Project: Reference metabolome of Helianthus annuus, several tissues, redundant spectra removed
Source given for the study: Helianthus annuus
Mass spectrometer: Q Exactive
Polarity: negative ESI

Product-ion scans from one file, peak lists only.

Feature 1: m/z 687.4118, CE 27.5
122.0373, 5; 135.0453, 4; 148.0525, 3; 149.0607, 7; 161.0609, 6; 176.0842, 100; 177.0893, 6; 191.1077, 51; 205.0873, 4; 255.2329, 14; 265.1444, 46; 266.1476, 4; 277.2169, 12; 281.2483, 7

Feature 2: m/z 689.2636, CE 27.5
61.9883, 4; 69.0346, 4; 99.0452, 8; 151.0765, 9; 171.1179, 7; 173.0971, 4; 189.1284, 34; 215.1079, 4; 233.1181, 11; 267.1057, 4; 277.1079, 100; 278.1112, 7; 311.0958, 35

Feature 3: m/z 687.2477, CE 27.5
61.9883, 6; 69.0345, 4; 99.0451, 8; 151.0764, 8; 171.1178, 6; 173.0971, 4; 189.1285, 36; 215.1066, 4; 233.1181, 12; 267.1041, 3; 277.1079, 100; 278.1121, 7; 311.0960, 29

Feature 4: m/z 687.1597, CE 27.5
79.9573, 23; 96.9603, 17; 164.0481, 85; 179.0714, 77; 191.9698, 7; 259.0279, 100; 444.0423, 8; 641.3987, 9

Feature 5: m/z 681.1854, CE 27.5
79.9574, 65; 80.9652, 6; 95.9523, 25; 96.9601, 100; 122.9758, 23; 146.0373, 27; 161.0608, 7; 164.0479, 16; 179.0354, 6; 179.0713, 15; 194.0583, 5; 501.1070, 37; 502.1088, 6; 681.1844, 67

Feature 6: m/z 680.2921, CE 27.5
58.0298, 10; 70.0298, 5; 72.0091, 3; 91.0551, 4; 147.0453, 17; 164.0715, 54; 206.0820, 100; 207.0854, 5

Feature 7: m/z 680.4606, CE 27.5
61.9883, 100

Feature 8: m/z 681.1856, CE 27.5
79.9574, 58; 80.9652, 5; 95.9523, 26; 96.9601, 100; 122.9758, 25; 146.0374, 23; 161.0240, 6; 161.0609, 6; 164.0478, 16; 179.0352, 14; 179.0711, 11; 194.0583, 13; 209.0815, 7; 471.0969, 13; 501.1074, 39; 502.1099, 4; 681.1855, 73

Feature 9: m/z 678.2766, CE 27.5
58.0298, 10; 70.0297, 5; 91.0553, 5; 147.0451, 19; 164.0717, 58; 206.0821, 100; 207.0851, 4

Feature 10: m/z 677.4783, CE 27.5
59.0140, 7; 61.9883, 27; 78.9591, 60; 152.9957, 55; 185.1177, 11; 195.1026, 87; 253.2173, 20; 277.2157, 7; 279.2318, 13; 399.2542, 100; 423.1426, 12; 441.1527, 77; 442.1552, 9; 508.4102, 6

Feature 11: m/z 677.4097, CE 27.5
78.9590, 5; 152.9959, 6; 185.1183, 3; 213.1132, 4; 291.0909, 20; 301.2172, 100; 302.2210, 9; 359.1536, 20; 360.1538, 5; 375.1847, 17; 441.1521, 9

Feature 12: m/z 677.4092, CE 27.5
61.9882, 7; 78.9590, 9; 152.9957, 10; 213.1128, 4; 253.2173, 3; 291.0909, 22; 301.2170, 100; 302.2201, 10; 359.1532, 25; 375.1843, 18; 441.1525, 11
